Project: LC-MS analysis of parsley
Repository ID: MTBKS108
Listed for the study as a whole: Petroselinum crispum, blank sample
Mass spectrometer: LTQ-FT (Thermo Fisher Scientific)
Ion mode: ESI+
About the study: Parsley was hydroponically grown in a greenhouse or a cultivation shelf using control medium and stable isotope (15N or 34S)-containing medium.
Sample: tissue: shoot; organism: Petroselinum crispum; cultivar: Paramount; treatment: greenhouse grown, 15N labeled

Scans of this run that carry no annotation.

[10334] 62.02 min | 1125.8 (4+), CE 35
n                 Mass              norm. int. [%]
1                 656.7             7
2                 657.6             5
3                 713.7             9
4                 714.4             17
5                 715.1             8
6                 746.7             3
7                 870.5             6
8                 1024.4            17
9                 1379.5            8
10                1380.3            10
11                1427.8            5
12                1535.1            19
13                1536.2            100
14                1593.0            6

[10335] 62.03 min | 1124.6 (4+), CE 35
n                 Mass              norm. int. [%]
1                 590.2             6
2                 656.6             29
3                 657.5             12
4                 713.1             15
5                 714.0             39
6                 860.9             6
7                 869.4             8
8                 1000.0            6
9                 1023.1            29
10                1024.2            5
11                1248.9            5
12                1377.6            11
13                1378.5            17
14                1427.2            11
15                1534.1            100
16                1534.9            95
17                1535.9            15
18                1591.7            7

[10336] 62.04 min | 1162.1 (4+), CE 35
n                 Mass              norm. int. [%]
1                 695.4             14
2                 780.5             19
3                 837.4             15
4                 887.1             26
5                 887.8             15
6                 937.1             68
7                 949.2             13
8                 972.3             25
9                 973.2             83
10                974.0             27
11                1349.0            55
12                1349.6            100
13                1350.3            73
14                1385.6            48
15                1386.5            14
16                1435.7            51
17                1485.6            34
18                1542.6            18

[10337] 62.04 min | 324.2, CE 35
n                 Mass              norm. int. [%]
1                 212.2             3
2                 268.1             100

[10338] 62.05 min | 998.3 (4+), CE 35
n                 Mass              norm. int. [%]
1                 780.8             27
2                 800.3             14
3                 810.4             27
4                 866.4             13
5                 867.3             34
6                 914.6             30
7                 916.4             18
8                 917.2             41
9                 918.0             16
10                1078.9            33
11                1079.8            100
12                1129.3            51
13                1130.1            30
14                1185.9            17
15                1214.9            51
16                1215.8            47
17                1371.0            18
18                1371.9            24

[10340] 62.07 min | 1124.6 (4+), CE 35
n                 Mass              norm. int. [%]
1                 599.5             8
2                 647.5             5
3                 656.4             12
4                 704.9             14
5                 713.0             28
6                 714.0             9
7                 1023.2            18
8                 1024.4            11
9                 1099.6            6
10                1378.1            10
11                1379.0            13
12                1425.7            7
13                1426.8            9
14                1427.7            6
15                1534.1            100
16                1535.1            87
17                1535.8            8
18                1591.9            12

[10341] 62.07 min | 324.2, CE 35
n                 Mass              norm. int. [%]
1                 268.1             100

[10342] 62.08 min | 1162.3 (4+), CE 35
n                 Mass              norm. int. [%]
1                 780.2             22
2                 830.5             8
3                 837.1             25
4                 887.2             28
5                 888.0             23
6                 936.8             12
7                 937.7             56
8                 973.2             44
9                 974.0             40
10                1349.5            100
11                1350.4            82
12                1385.7            58
13                1386.7            24
14                1435.5            33
15                1436.5            45
16                1485.5            19
17                1486.4            18
18                1543.6            9

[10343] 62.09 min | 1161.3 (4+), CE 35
n                 Mass              norm. int. [%]
1                 836.5             16
2                 837.5             16
3                 886.9             24
4                 916.4             10
5                 936.7             43
6                 972.4             71
7                 1347.9            27
8                 1348.9            100
9                 1349.7            38
10                1384.3            18
11                1385.2            23
12                1385.9            10
13                1434.7            28
14                1435.6            18
15                1484.8            17
16                1485.8            10
17                1542.2            13
18                1627.7            9

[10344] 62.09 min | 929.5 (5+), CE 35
n                 Mass              norm. int. [%]
1                 519.4             33
2                 609.0             39
3                 630.0             35
4                 649.2             58
5                 695.4             30
6                 767.1             36
7                 771.2             53
8                 809.6             30
9                 867.0             55
10                897.4             30
11                900.0             100
12                911.3             43
13                949.5             31
14                972.9             98
15                1149.9            37
16                1349.0            43
17                1349.7            36
18                1898.2            34

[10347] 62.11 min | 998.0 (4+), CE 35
n                 Mass              norm. int. [%]
1                 781.4             20
2                 866.6             28
3                 867.3             29
4                 914.6             32
5                 915.2             24
6                 916.7             42
7                 917.5             49
8                 1078.5            24
9                 1079.4            100
10                1129.1            73
11                1129.7            88
12                1185.8            16
13                1186.7            33
14                1214.8            19
15                1215.4            63
16                1216.2            49
17                1371.1            34
18                1371.9            31

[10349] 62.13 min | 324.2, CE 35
n                 Mass              norm. int. [%]
1                 212.1             3
2                 268.2             100
